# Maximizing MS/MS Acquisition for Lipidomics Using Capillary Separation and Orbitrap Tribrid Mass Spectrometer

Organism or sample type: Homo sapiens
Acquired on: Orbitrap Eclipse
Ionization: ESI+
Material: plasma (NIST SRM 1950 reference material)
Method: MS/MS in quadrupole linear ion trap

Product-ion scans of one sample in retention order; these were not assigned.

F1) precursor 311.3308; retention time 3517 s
peak_mz | 56.968 | 68.957 | 71.061 | 73.011 | 85.110 | 91.033 | 97.059 | 221.075 | 225.037 | 227.019 | 238.988
Int. | 5 | 3 | 3 | 18 | 2 | 16 | 2 | 72 | 37 | 6 | 100

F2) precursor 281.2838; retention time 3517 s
peak_mz | 56.996 | 71.009 | 73.033 | 81.050 | 87.056 | 90.990 | 97.020 | 109.071 | 123.091 | 137.064 | 147.020 | 148.963 | 149.911 | 151.005 | 165.083 | 179.056 | 265.029 | 267.116
Int. | 32 | 20 | 56 | 11 | 9 | 41 | 15 | 12 | 6 | 18 | 9 | 23 | 13 | 33 | 11 | 10 | 55 | 100

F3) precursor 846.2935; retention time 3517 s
peak_mz | 72.930 | 90.941 | 108.018 | 166.155 | 167.007 | 220.997 | 224.912 | 239.062 | 295.099 | 299.090 | 355.124 | 369.166 | 559.827 | 587.464 | 594.455 | 642.858 | 646.274 | 651.066
Int. | 30 | 18 | 15 | 14 | 18 | 37 | 55 | 100 | 20 | 79 | 21 | 17 | 15 | 16 | 23 | 21 | 16 | 14

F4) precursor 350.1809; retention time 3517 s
peak_mz | 57.022 | 88.926 | 98.970 | 100.033 | 113.093 | 146.986 | 148.188 | 148.862 | 149.168 | 159.162 | 171.136 | 210.071 | 265.825 | 287.067 | 303.859 | 308.115 | 315.268 | 333.357
Int. | 28 | 31 | 71 | 44 | 21 | 84 | 100 | 27 | 24 | 40 | 96 | 22 | 24 | 26 | 48 | 22 | 21 | 38

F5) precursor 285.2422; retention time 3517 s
peak_mz | 54.972 | 56.920 | 84.989 | 88.113 | 99.012 | 142.128 | 143.097 | 144.022 | 159.908 | 169.935 | 171.974 | 215.843 | 216.191 | 225.994 | 233.942 | 244.176 | 268.828 | 269.232
Int. | 32 | 32 | 19 | 44 | 68 | 100 | 60 | 58 | 98 | 20 | 15 | 27 | 25 | 14 | 15 | 23 | 25 | 28

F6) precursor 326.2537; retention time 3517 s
peak_mz | 56.994 | 59.034 | 71.096 | 85.042 | 87.980 | 89.052 | 100.002 | 117.128 | 120.975 | 147.046 | 162.108 | 163.929 | 164.931 | 183.015 | 184.897 | 225.148 | 241.740 | 308.173
Int. | 39 | 100 | 27 | 30 | 11 | 32 | 10 | 15 | 24 | 14 | 11 | 9 | 27 | 21 | 9 | 9 | 14 | 9

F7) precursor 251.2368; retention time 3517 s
peak_mz | 56.908 | 59.063 | 86.083 | 95.040 | 98.970 | 107.118 | 119.948 | 120.965 | 135.086 | 148.837 | 152.141 | 153.015 | 162.972 | 174.954 | 191.242 | 195.086 | 215.210 | 233.050
Int. | 12 | 100 | 4 | 16 | 23 | 4 | 7 | 4 | 5 | 29 | 3 | 11 | 4 | 4 | 6 | 3 | 3 | 18

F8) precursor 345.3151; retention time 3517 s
peak_mz | 54.925 | 83.016 | 95.007 | 100.983 | 105.118 | 109.103 | 110.945 | 120.983 | 129.114 | 162.989 | 172.951 | 174.932 | 191.155 | 203.989 | 214.963 | 222.056 | 247.114 | 327.142
Int. | 3 | 4 | 3 | 3 | 4 | 6 | 6 | 4 | 5 | 4 | 3 | 4 | 4 | 45 | 3 | 100 | 3 | 12

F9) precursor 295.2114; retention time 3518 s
peak_mz | 73.000 | 91.010 | 225.000 | 226.964 | 229.055
Int. | 22 | 24 | 100 | 18 | 3

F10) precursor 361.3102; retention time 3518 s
peak_mz | 57.050 | 68.974 | 95.005 | 97.107 | 99.066 | 99.986 | 115.049 | 121.075 | 129.111 | 150.830 | 161.118 | 163.029 | 164.102 | 185.046 | 219.096 | 229.248 | 317.073 | 343.184
Int. | 31 | 27 | 22 | 21 | 29 | 24 | 26 | 21 | 100 | 22 | 23 | 48 | 32 | 68 | 23 | 22 | 31 | 40

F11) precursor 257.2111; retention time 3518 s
peak_mz | 55.061 | 56.973 | 69.061 | 70.998 | 82.997 | 85.074 | 92.989 | 95.040 | 97.056 | 99.081 | 107.958 | 121.117 | 142.059 | 147.031 | 169.065 | 211.145 | 215.028 | 239.069
Int. | 23 | 100 | 25 | 40 | 27 | 29 | 23 | 24 | 36 | 21 | 72 | 42 | 42 | 26 | 23 | 48 | 22 | 38

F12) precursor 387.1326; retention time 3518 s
peak_mz | 72.971 | 90.981 | 148.969 | 161.890 | 167.014 | 168.933 | 221.140 | 223.159 | 224.995 | 225.967 | 227.036 | 229.023 | 239.151 | 241.059 | 246.114 | 297.019 | 299.123 | 300.879
Int. | 16 | 14 | 20 | 15 | 11 | 9 | 20 | 22 | 52 | 26 | 100 | 15 | 25 | 29 | 18 | 14 | 18 | 12

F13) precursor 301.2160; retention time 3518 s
peak_mz | 55.011 | 56.972 | 83.120 | 99.071 | 109.086 | 113.102 | 126.045 | 133.156 | 159.033 | 173.150 | 187.202 | 215.041 | 216.034 | 242.004 | 255.022 | 259.860 | 283.121 | 284.949
Int. | 10 | 22 | 20 | 13 | 10 | 17 | 14 | 11 | 14 | 19 | 12 | 11 | 17 | 100 | 30 | 20 | 27 | 12

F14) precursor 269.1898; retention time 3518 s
peak_mz | 55.001 | 56.966 | 69.026 | 71.044 | 81.047 | 83.116 | 85.086 | 95.056 | 97.092 | 98.987 | 109.147 | 111.098 | 120.943 | 122.932
Int. | 33 | 9 | 5 | 2 | 5 | 5 | 4 | 3 | 2 | 100 | 2 | 3 | 2 | 2

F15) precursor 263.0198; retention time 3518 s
peak_mz | 69.020 | 82.990 | 99.042 | 119.014 | 133.139 | 144.947 | 159.929 | 161.110 | 164.979 | 174.002 | 177.063 | 202.187 | 215.958 | 217.066 | 218.986 | 220.005 | 244.146 | 244.911
Int. | 20 | 27 | 100 | 27 | 36 | 47 | 40 | 22 | 26 | 26 | 27 | 54 | 58 | 30 | 33 | 35 | 29 | 23

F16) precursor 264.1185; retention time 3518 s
peak_mz | 56.956 | 69.057 | 123.067 | 136.175 | 148.936 | 151.815 | 157.109 | 161.939 | 173.089 | 183.082 | 204.092 | 220.157 | 222.090 | 227.004 | 228.906 | 235.214 | 235.990 | 246.026
Int. | 16 | 7 | 12 | 8 | 10 | 8 | 8 | 19 | 11 | 11 | 100 | 11 | 99 | 10 | 13 | 9 | 9 | 14

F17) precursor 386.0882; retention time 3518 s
peak_mz | 72.966 | 91.036 | 148.977 | 149.971 | 167.169 | 167.977 | 218.949 | 221.145 | 222.146 | 225.018 | 226.045 | 228.021 | 239.008 | 240.035 | 263.011 | 295.992 | 298.988 | 300.040
Int. | 25 | 23 | 33 | 15 | 21 | 17 | 17 | 31 | 49 | 97 | 100 | 14 | 42 | 56 | 18 | 29 | 17 | 35

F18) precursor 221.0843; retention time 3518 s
peak_mz | 56.977 | 69.069 | 72.977 | 74.045 | 75.053 | 90.962 | 92.096 | 93.046 | 95.034 | 105.066 | 107.083 | 110.981 | 123.043 | 139.065 | 149.002 | 177.008 | 205.125 | 209.052
Int. | 3 | 3 | 23 | 4 | 9 | 20 | 2 | 13 | 3 | 3 | 3 | 2 | 4 | 2 | 100 | 4 | 3 | 11

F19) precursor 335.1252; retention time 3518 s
peak_mz | 70.882 | 86.951 | 91.108 | 121.045 | 132.951 | 149.067 | 149.985 | 170.065 | 216.136 | 227.817 | 242.098 | 255.231 | 275.332 | 280.067 | 295.001 | 299.911 | 311.875 | 317.727
Int. | 57 | 73 | 58 | 81 | 71 | 67 | 100 | 41 | 62 | 44 | 100 | 54 | 65 | 60 | 43 | 49 | 43 | 65

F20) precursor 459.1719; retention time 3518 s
peak_mz | 73.045 | 90.981 | 148.964 | 150.143 | 167.012 | 168.007 | 221.022 | 221.931 | 225.006 | 226.093 | 226.977 | 239.085 | 240.131 | 281.858 | 296.102 | 299.110 | 299.847 | 300.215
Int. | 31 | 23 | 33 | 31 | 63 | 28 | 36 | 37 | 100 | 83 | 25 | 51 | 59 | 21 | 31 | 37 | 28 | 34

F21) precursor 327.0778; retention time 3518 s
peak_mz | 56.933 | 73.045 | 90.975 | 98.994 | 111.072 | 164.040 | 210.927 | 221.075 | 225.055 | 227.040 | 228.967 | 231.831 | 234.000 | 238.173 | 239.084 | 251.969 | 310.149 | 311.022
Int. | 3 | 9 | 11 | 24 | 2 | 2 | 3 | 86 | 52 | 8 | 4 | 2 | 7 | 5 | 100 | 7 | 2 | 3

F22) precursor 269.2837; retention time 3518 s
peak_mz | 54.924 | 56.933 | 69.064 | 71.078 | 81.014 | 83.058 | 85.037 | 99.055 | 109.092
Int. | 30 | 6 | 5 | 3 | 4 | 4 | 2 | 100 | 2

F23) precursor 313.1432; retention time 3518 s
peak_mz | 54.919 | 56.938 | 68.995 | 70.944 | 91.057 | 92.007 | 93.002 | 97.057 | 121.148 | 139.110 | 149.005 | 149.963 | 150.908 | 185.044 | 203.049 | 225.019 | 226.090 | 226.947
Int. | 77 | 30 | 21 | 37 | 78 | 42 | 26 | 25 | 54 | 100 | 60 | 23 | 22 | 25 | 86 | 25 | 75 | 20

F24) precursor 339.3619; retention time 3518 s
peak_mz | 56.999 | 58.993 | 69.021 | 70.996 | 82.938 | 95.090 | 97.123 | 100.952 | 109.071 | 112.058 | 137.124 | 153.164 | 173.074 | 177.042 | 189.115 | 229.126 | 291.159 | 320.993
Int. | 100 | 32 | 34 | 54 | 44 | 34 | 66 | 25 | 24 | 20 | 31 | 30 | 18 | 21 | 29 | 19 | 19 | 40

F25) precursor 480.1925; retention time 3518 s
peak_mz | 149.055 | 150.901 | 186.983 | 221.026 | 223.035 | 227.042 | 239.091 | 239.955 | 240.789 | 241.265 | 242.108 | 297.049 | 299.047 | 301.021 | 303.008 | 371.037 | 372.092 | 450.876
Int. | 29 | 40 | 28 | 33 | 92 | 79 | 29 | 32 | 29 | 39 | 29 | 43 | 100 | 44 | 63 | 34 | 29 | 32

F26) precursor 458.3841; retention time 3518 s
peak_mz | 90.950 | 108.905 | 121.097 | 127.138 | 143.159 | 153.097 | 181.067 | 185.164 | 198.953 | 203.119 | 214.022 | 217.034 | 220.771 | 221.133 | 391.385 | 399.739 | 440.719 | 458.390
Int. | 7 | 17 | 14 | 100 | 9 | 11 | 24 | 8 | 16 | 17 | 9 | 8 | 6 | 12 | 7 | 8 | 6 | 23

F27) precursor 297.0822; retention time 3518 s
peak_mz | 69.043 | 72.902 | 73.943 | 82.992 | 91.081 | 91.930 | 99.070 | 111.069 | 134.039 | 225.098 | 226.045 | 226.977 | 227.880 | 228.246 | 229.875 | 230.199 | 251.953 | 284.051
Int. | 13 | 57 | 15 | 12 | 57 | 24 | 21 | 11 | 12 | 21 | 69 | 100 | 100 | 79 | 52 | 23 | 18 | 31

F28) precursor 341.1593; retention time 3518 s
peak_mz | 56.998 | 71.048 | 73.033 | 74.107 | 85.104 | 88.115 | 90.982 | 91.905 | 95.123 | 98.940 | 100.053 | 129.026 | 149.026 | 151.065 | 295.823 | 299.897 | 325.934 | 326.283
Int. | 18 | 13 | 91 | 31 | 13 | 6 | 100 | 17 | 6 | 31 | 11 | 6 | 5 | 6 | 5 | 7 | 50 | 5

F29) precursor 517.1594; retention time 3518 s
peak_mz | 73.067 | 91.101 | 149.041 | 167.025 | 221.096 | 224.960 | 227.052 | 238.032 | 238.811 | 239.159 | 294.884 | 295.325 | 296.838 | 312.925 | 322.694 | 355.091 | 359.099 | 489.288
Int. | 20 | 18 | 9 | 9 | 54 | 61 | 18 | 10 | 16 | 100 | 11 | 8 | 10 | 9 | 12 | 14 | 20 | 10

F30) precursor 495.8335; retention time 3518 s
peak_mz | 64.908 | 228.145 | 315.849 | 318.961 | 322.964 | 342.379 | 349.028 | 383.173 | 389.834 | 405.207 | 414.920 | 437.685 | 440.513 | 460.899 | 473.888 | 478.330 | 478.679 | 479.029
Int. | 27 | 26 | 17 | 51 | 18 | 26 | 33 | 36 | 22 | 21 | 25 | 20 | 31 | 18 | 26 | 20 | 100 | 54

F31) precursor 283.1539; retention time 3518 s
peak_mz | 54.924 | 57.013 | 68.980 | 88.093 | 142.068 | 210.986
Int. | 10 | 3 | 2 | 39 | 100 | 2

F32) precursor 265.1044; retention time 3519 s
peak_mz | 54.982 | 57.009 | 58.933 | 69.029 | 71.033 | 83.090 | 94.922 | 109.094 | 120.995 | 123.125 | 136.975 | 149.069 | 158.931 | 161.107 | 177.014 | 205.166 | 208.975 | 247.179
Int. | 33 | 92 | 36 | 56 | 30 | 33 | 100 | 40 | 56 | 32 | 28 | 30 | 30 | 30 | 82 | 40 | 33 | 74

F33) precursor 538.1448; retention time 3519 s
peak_mz | 73.055 | 149.064 | 150.940 | 167.089 | 223.110 | 225.159 | 239.015 | 280.920 | 281.929 | 283.172 | 299.048 | 299.874 | 300.269 | 300.979 | 345.919 | 416.035 | 417.082 | 505.101
Int. | 8 | 22 | 9 | 22 | 14 | 13 | 8 | 14 | 8 | 10 | 75 | 25 | 17 | 100 | 7 | 9 | 46 | 17

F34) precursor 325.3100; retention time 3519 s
peak_mz | 56.937 | 69.010 | 71.087 | 83.007 | 85.047 | 94.992 | 107.114 | 109.039 | 111.143 | 121.125 | 125.111 | 134.956 | 205.026 | 223.107 | 240.963 | 251.270 | 283.353 | 306.852
Int. | 93 | 100 | 50 | 67 | 57 | 33 | 21 | 24 | 61 | 26 | 24 | 21 | 28 | 29 | 19 | 23 | 19 | 29

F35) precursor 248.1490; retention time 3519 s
peak_mz | 42.905 | 54.935 | 57.044 | 70.946 | 84.993 | 129.158 | 133.968 | 135.033 | 145.954 | 161.057 | 164.080 | 178.184 | 189.953 | 201.958 | 205.956 | 219.994 | 224.965 | 230.045
Int. | 29 | 29 | 60 | 61 | 43 | 41 | 35 | 33 | 32 | 52 | 100 | 31 | 33 | 49 | 38 | 31 | 56 | 29

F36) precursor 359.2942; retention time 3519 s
peak_mz | 56.982 | 71.085 | 73.032 | 75.002 | 81.072 | 91.088 | 99.034 | 100.067 | 108.098 | 123.057 | 177.038 | 207.195 | 226.120 | 269.192 | 270.153 | 323.312 | 324.946 | 341.372
Int. | 5 | 3 | 3 | 3 | 3 | 3 | 100 | 41 | 2 | 3 | 9 | 3 | 3 | 5 | 10 | 3 | 2 | 5

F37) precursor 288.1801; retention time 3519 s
peak_mz | 68.943 | 69.919 | 99.006 | 99.986 | 109.127 | 113.008 | 118.929 | 120.989 | 135.165 | 161.076 | 166.976 | 175.015 | 200.136 | 225.833 | 244.290 | 246.092 | 270.165 | 271.101
Int. | 33 | 30 | 100 | 36 | 45 | 51 | 34 | 29 | 29 | 44 | 47 | 45 | 66 | 54 | 38 | 34 | 91 | 40

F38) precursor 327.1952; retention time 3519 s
peak_mz | 56.907 | 67.001 | 71.026 | 94.977 | 98.937 | 121.147 | 149.075 | 151.939 | 153.033 | 171.116 | 174.965 | 186.047 | 215.155 | 228.023 | 228.971 | 232.967 | 251.004 | 308.935
Int. | 5 | 2 | 3 | 4 | 100 | 2 | 2 | 4 | 14 | 3 | 18 | 2 | 2 | 3 | 10 | 24 | 15 | 4

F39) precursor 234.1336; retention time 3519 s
peak_mz | 42.922 | 44.953 | 57.042 | 71.022 | 83.016 | 85.014 | 92.995 | 99.050 | 100.998 | 111.085 | 116.944 | 128.995 | 147.078 | 155.056 | 163.980 | 173.103 | 199.127 | 217.168
Int. | 10 | 19 | 6 | 6 | 16 | 9 | 4 | 7 | 6 | 59 | 4 | 9 | 13 | 74 | 6 | 85 | 8 | 100

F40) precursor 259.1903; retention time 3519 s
peak_mz | 54.932 | 69.080 | 71.004 | 99.073 | 101.000 | 111.065 | 128.939 | 147.127 | 149.077 | 159.044 | 175.201 | 183.011 | 185.138 | 199.020 | 203.091 | 213.055 | 215.053 | 241.126
Int. | 47 | 36 | 32 | 47 | 66 | 58 | 100 | 30 | 68 | 67 | 63 | 55 | 29 | 32 | 31 | 40 | 63 | 54

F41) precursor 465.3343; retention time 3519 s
peak_mz | 73.037 | 74.107 | 90.939 | 148.974 | 150.902 | 167.039 | 169.094 | 343.998 | 359.049 | 360.066 | 360.985 | 361.953 | 375.161 | 377.009 | 381.229 | 419.211 | 432.132 | 448.226
Int. | 9 | 8 | 11 | 14 | 9 | 7 | 16 | 16 | 19 | 17 | 54 | 100 | 7 | 7 | 7 | 8 | 70 | 12

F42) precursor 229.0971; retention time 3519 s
peak_mz | 54.949 | 56.985 | 69.004 | 73.047 | 83.068 | 88.054 | 95.036 | 100.078 | 108.090 | 109.012 | 111.113 | 114.123 | 115.047 | 123.057 | 141.084 | 151.003 | 173.003 | 229.101
Int. | 25 | 10 | 31 | 7 | 10 | 11 | 11 | 88 | 50 | 8 | 6 | 18 | 16 | 7 | 6 | 13 | 6 | 100

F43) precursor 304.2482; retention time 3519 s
peak_mz | 54.921 | 68.968 | 71.054 | 83.000 | 87.941 | 99.049 | 105.072 | 111.126 | 112.974 | 143.119 | 163.109 | 175.053 | 199.053 | 215.019 | 232.972 | 234.200 | 287.060
Int. | 3 | 32 | 3 | 2 | 3 | 10 | 2 | 100 | 17 | 2 | 3 | 2 | 10 | 4 | 3 | 2 | 3

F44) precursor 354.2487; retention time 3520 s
peak_mz | 57.001 | 58.976 | 70.986 | 72.963 | 87.004 | 87.991 | 99.019 | 103.041 | 186.031 | 196.869 | 224.854 | 273.159 | 290.171 | 291.032 | 294.358 | 296.874 | 336.205 | 337.747
Int. | 47 | 99 | 19 | 48 | 100 | 38 | 17 | 74 | 29 | 23 | 34 | 38 | 21 | 28 | 23 | 21 | 31 | 20

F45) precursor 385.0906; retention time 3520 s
peak_mz | 72.969 | 91.041 | 148.961 | 151.011 | 167.026 | 169.064 | 221.054 | 222.013 | 223.013 | 225.031 | 225.934 | 227.040 | 228.955 | 239.045 | 241.048 | 297.080 | 298.955 | 301.026
Int. | 19 | 16 | 18 | 12 | 12 | 10 | 12 | 9 | 31 | 63 | 26 | 100 | 20 | 17 | 28 | 20 | 14 | 22

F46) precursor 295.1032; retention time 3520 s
peak_mz | 56.957 | 58.957 | 72.929 | 74.002 | 84.042 | 90.996 | 92.050 | 98.975 | 224.961 | 226.099 | 227.091 | 228.082 | 228.893 | 229.198 | 230.050 | 245.193 | 283.861 | 284.192
Int. | 19 | 6 | 21 | 8 | 7 | 24 | 12 | 11 | 10 | 42 | 52 | 100 | 6 | 10 | 9 | 6 | 13 | 20

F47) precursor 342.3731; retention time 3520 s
peak_mz | 54.894 | 56.997 | 58.948 | 70.992 | 72.955 | 74.011 | 80.943 | 83.119 | 84.928 | 91.032 | 95.093 | 99.060 | 100.031 | 136.946 | 239.193 | 265.048 | 324.975 | 325.763
Int. | 9 | 100 | 10 | 50 | 32 | 21 | 15 | 15 | 17 | 37 | 17 | 34 | 15 | 10 | 14 | 11 | 17 | 10

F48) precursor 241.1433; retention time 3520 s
peak_mz | 54.969 | 57.006 | 68.990 | 85.036 | 90.986 | 95.075 | 97.003 | 104.941 | 107.098 | 109.040 | 111.010 | 113.946 | 121.051 | 125.047 | 135.113 | 157.100 | 185.129 | 222.975
Int. | 39 | 64 | 60 | 35 | 27 | 40 | 31 | 35 | 19 | 25 | 43 | 23 | 31 | 28 | 26 | 31 | 24 | 100

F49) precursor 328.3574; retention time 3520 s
peak_mz | 57.000 | 68.990 | 73.069 | 83.030 | 91.084 | 96.945 | 98.975 | 221.062 | 224.991 | 227.136 | 239.012 | 311.223
Int. | 4 | 3 | 9 | 3 | 11 | 2 | 3 | 75 | 37 | 4 | 100 | 3

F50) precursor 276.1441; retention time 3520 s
peak_mz | 83.984 | 93.044 | 95.124 | 99.056 | 104.975 | 135.063 | 145.879 | 150.080 | 171.132 | 203.190 | 204.035 | 205.179 | 216.034 | 221.869 | 222.281 | 240.921 | 257.935 | 258.269
Int. | 16 | 17 | 31 | 100 | 17 | 29 | 21 | 20 | 28 | 31 | 31 | 30 | 30 | 54 | 35 | 22 | 22 | 31

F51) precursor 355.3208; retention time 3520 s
peak_mz | 57.021 | 71.087 | 73.039 | 85.046 | 90.995 | 95.083 | 135.125 | 269.032 | 285.002 | 302.849 | 337.662 | 338.986
Int. | 6 | 3 | 79 | 3 | 70 | 2 | 3 | 19 | 100 | 5 | 2 | 3

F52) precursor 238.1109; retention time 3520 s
peak_mz | 56.951 | 58.911 | 87.015 | 95.007 | 122.047 | 142.172 | 146.068 | 156.042 | 160.042 | 161.993 | 164.029 | 176.970 | 178.174 | 179.090 | 180.972 | 182.109 | 209.967 | 220.933
Int. | 42 | 58 | 66 | 20 | 82 | 14 | 16 | 17 | 32 | 21 | 63 | 17 | 38 | 17 | 24 | 100 | 14 | 16

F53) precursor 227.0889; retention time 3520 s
peak_mz | 54.986 | 56.939 | 68.975 | 70.950 | 73.010 | 79.047 | 83.035 | 84.941 | 93.070 | 95.010 | 97.056 | 107.086 | 109.112 | 111.058 | 121.020 | 122.999 | 157.076 | 209.070
Int. | 100 | 4 | 6 | 2 | 22 | 2 | 55 | 3 | 3 | 3 | 3 | 4 | 3 | 2 | 6 | 4 | 2 | 8

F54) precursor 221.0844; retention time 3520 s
peak_mz | 71.000 | 72.952 | 73.987 | 74.935 | 91.929 | 93.110 | 94.025 | 95.086 | 124.084 | 133.052 | 148.915 | 149.995 | 150.980 | 155.937 | 156.973 | 165.128 | 167.938 | 206.147
Int. | 10 | 29 | 35 | 20 | 9 | 33 | 10 | 20 | 10 | 10 | 42 | 100 | 10 | 17 | 11 | 11 | 25 | 9

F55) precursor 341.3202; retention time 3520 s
peak_mz | 54.973 | 56.978 | 71.077 | 72.979 | 75.031 | 81.000 | 83.058 | 91.046 | 97.127 | 99.032 | 101.069 | 109.011 | 111.090 | 123.108 | 124.904 | 268.928 | 285.173 | 324.978
Int. | 13 | 7 | 4 | 67 | 3 | 5 | 6 | 44 | 4 | 100 | 4 | 3 | 5 | 3 | 3 | 3 | 4 | 27

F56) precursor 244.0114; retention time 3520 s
peak_mz | 54.907 | 68.972 | 73.020 | 83.033 | 84.953 | 112.151 | 116.938 | 121.114 | 130.033 | 131.947 | 149.047 | 157.958 | 159.841 | 169.960 | 209.243 | 213.814 | 215.983 | 225.935
Int. | 84 | 6 | 29 | 100 | 10 | 7 | 5 | 5 | 8 | 11 | 5 | 8 | 39 | 6 | 5 | 9 | 20 | 10

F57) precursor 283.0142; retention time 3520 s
peak_mz | 54.913 | 56.934 | 88.068 | 142.068
Int. | 11 | 2 | 37 | 100

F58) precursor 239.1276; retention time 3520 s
peak_mz | 42.912 | 44.934 | 57.009 | 59.020 | 71.035 | 73.083 | 81.030 | 82.965 | 89.028 | 91.045 | 95.115 | 104.982 | 109.102 | 123.003 | 133.112 | 148.988 | 162.954 | 221.091
Int. | 7 | 39 | 16 | 10 | 7 | 40 | 7 | 8 | 25 | 63 | 15 | 37 | 8 | 9 | 10 | 8 | 18 | 100

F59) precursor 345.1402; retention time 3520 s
peak_mz | 69.029 | 91.101 | 98.955 | 133.097 | 186.828 | 204.105 | 205.057 | 222.046 | 241.007 | 271.891 | 272.991 | 283.077 | 287.154 | 299.144 | 302.965 | 327.311 | 327.981 | 328.315
Int. | 19 | 50 | 26 | 29 | 31 | 29 | 25 | 100 | 28 | 23 | 21 | 36 | 35 | 22 | 29 | 34 | 69 | 21

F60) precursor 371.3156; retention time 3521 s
peak_mz | 73.024 | 75.003 | 90.976 | 93.052 | 101.005 | 110.991 | 129.007 | 130.045 | 147.004 | 149.079 | 187.054 | 270.993 | 284.998 | 286.085 | 287.001 | 300.961 | 355.036 | 357.185
Int. | 57 | 9 | 71 | 12 | 10 | 24 | 32 | 14 | 9 | 18 | 11 | 13 | 23 | 17 | 100 | 14 | 20 | 30

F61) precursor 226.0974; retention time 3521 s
peak_mz | 54.984 | 56.938 | 68.970 | 71.092 | 72.966 | 83.083 | 84.955 | 95.106 | 97.068 | 107.083 | 109.077 | 121.027 | 123.074 | 139.107 | 209.111
Int. | 100 | 3 | 3 | 3 | 19 | 48 | 2 | 4 | 2 | 6 | 4 | 6 | 4 | 2 | 9

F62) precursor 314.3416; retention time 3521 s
peak_mz | 54.944 | 56.990 | 81.009 | 90.988 | 92.037 | 99.077 | 148.947 | 149.935 | 225.076 | 225.993
Int. | 33 | 5 | 17 | 100 | 56 | 4 | 44 | 33 | 41 | 5

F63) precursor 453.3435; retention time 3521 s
peak_mz | 70.927 | 148.873 | 165.051 | 210.010 | 252.995 | 282.977 | 284.303 | 290.742 | 303.351 | 335.945 | 340.142 | 343.334 | 354.134 | 369.003 | 394.151 | 417.001 | 435.262 | 453.350
Int. | 10 | 7 | 5 | 10 | 6 | 12 | 7 | 5 | 6 | 7 | 5 | 8 | 5 | 9 | 10 | 17 | 30 | 100

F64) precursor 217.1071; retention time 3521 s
peak_mz | 76.997 | 94.979 | 105.010 | 133.082 | 141.020 | 145.117 | 161.089 | 177.020 | 201.121 | 203.090
Int. | 17 | 100 | 17 | 2 | 29 | 3 | 3 | 2 | 3 | 4

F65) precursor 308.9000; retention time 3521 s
peak_mz | 57.047 | 58.912 | 83.081 | 97.117 | 112.943 | 117.095 | 119.055 | 122.899 | 125.069 | 178.935 | 191.131 | 196.932 | 218.872 | 220.990 | 235.083 | 246.906 | 290.755 | 291.110
Int. | 11 | 100 | 3 | 5 | 2 | 9 | 3 | 6 | 2 | 3 | 2 | 2 | 2 | 5 | 3 | 4 | 4 | 5

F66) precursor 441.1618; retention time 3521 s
peak_mz | 55.953 | 64.902 | 99.040 | 100.010 | 136.070 | 184.928 | 221.986 | 257.880 | 268.908 | 282.030 | 294.220 | 301.124 | 315.839 | 353.157 | 360.939 | 371.013 | 399.730 | 425.290
Int. | 9 | 9 | 100 | 40 | 11 | 8 | 11 | 11 | 9 | 10 | 9 | 12 | 9 | 34 | 17 | 8 | 11 | 18

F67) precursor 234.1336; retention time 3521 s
peak_mz | 56.988 | 95.078 | 101.044 | 107.077 | 109.062 | 111.135 | 119.120 | 122.992 | 133.148 | 156.027 | 161.155 | 174.150 | 177.098 | 179.113 | 189.170 | 199.091 | 217.068 | 217.997
Int. | 100 | 8 | 9 | 4 | 5 | 3 | 3 | 8 | 4 | 3 | 4 | 3 | 4 | 95 | 4 | 3 | 4 | 5

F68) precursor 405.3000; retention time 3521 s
peak_mz | 57.063 | 71.019 | 148.951 | 222.028 | 223.061 | 224.024 | 225.091 | 226.149 | 226.994 | 227.924 | 238.920 | 240.214 | 241.147 | 242.072 | 296.767 | 298.214 | 301.986 | 315.742
Int. | 29 | 97 | 55 | 35 | 37 | 36 | 33 | 78 | 100 | 55 | 25 | 30 | 56 | 48 | 26 | 49 | 30 | 36

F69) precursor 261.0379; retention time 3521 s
peak_mz | 57.030 | 111.074 | 114.041 | 119.070 | 121.000 | 123.082 | 143.097 | 144.953 | 149.114 | 155.047 | 158.949 | 160.062 | 172.880 | 187.070 | 205.221 | 215.990 | 219.022 | 243.247
Int. | 30 | 23 | 28 | 23 | 27 | 33 | 25 | 23 | 83 | 44 | 33 | 100 | 25 | 34 | 23 | 22 | 30 | 24

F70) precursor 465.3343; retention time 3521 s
peak_mz | 68.908 | 72.934 | 86.018 | 90.896 | 191.091 | 202.242 | 210.060 | 223.115 | 224.243 | 360.950 | 361.814 | 363.135 | 366.360 | 387.997 | 422.333 | 432.967 | 447.921 | 449.273
Int. | 27 | 15 | 18 | 28 | 17 | 28 | 23 | 20 | 22 | 75 | 19 | 48 | 14 | 19 | 23 | 100 | 20 | 15

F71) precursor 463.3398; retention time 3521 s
peak_mz | 72.919 | 91.072 | 148.970 | 149.916 | 167.013 | 167.989 | 223.007 | 224.084 | 225.097 | 227.126 | 325.828 | 341.028 | 341.984 | 343.987 | 358.976 | 359.949 | 430.060 | 446.265
Int. | 18 | 13 | 10 | 6 | 6 | 4 | 4 | 4 | 4 | 3 | 2 | 4 | 13 | 4 | 42 | 100 | 34 | 3

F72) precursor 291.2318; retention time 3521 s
peak_mz | 56.904 | 68.998 | 71.089 | 95.101 | 100.903 | 121.062 | 135.103 | 137.176 | 149.085 | 150.983 | 163.073 | 175.142 | 177.108 | 178.969 | 189.181 | 202.944 | 231.021 | 273.319
Int. | 100 | 18 | 19 | 29 | 26 | 53 | 25 | 25 | 22 | 20 | 16 | 28 | 18 | 20 | 17 | 22 | 21 | 49

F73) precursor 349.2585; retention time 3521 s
peak_mz | 56.908 | 69.092 | 95.060 | 99.024 | 111.006 | 112.961 | 115.010 | 123.103 | 132.946 | 135.073 | 137.115 | 147.058 | 149.021 | 167.010 | 172.046 | 229.035 | 261.215 | 275.268
Int. | 28 | 7 | 10 | 17 | 9 | 13 | 7 | 10 | 7 | 8 | 14 | 100 | 54 | 13 | 8 | 17 | 12 | 8

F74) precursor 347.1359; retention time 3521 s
peak_mz | 84.028 | 108.133 | 108.962 | 119.126 | 120.970 | 123.079 | 128.943 | 149.022 | 181.122 | 211.223 | 217.254 | 223.878 | 224.237 | 243.164 | 263.014 | 286.865 | 328.961 | 329.298
Int. | 39 | 100 | 47 | 44 | 60 | 62 | 45 | 46 | 42 | 48 | 44 | 66 | 46 | 41 | 46 | 38 | 63 | 43
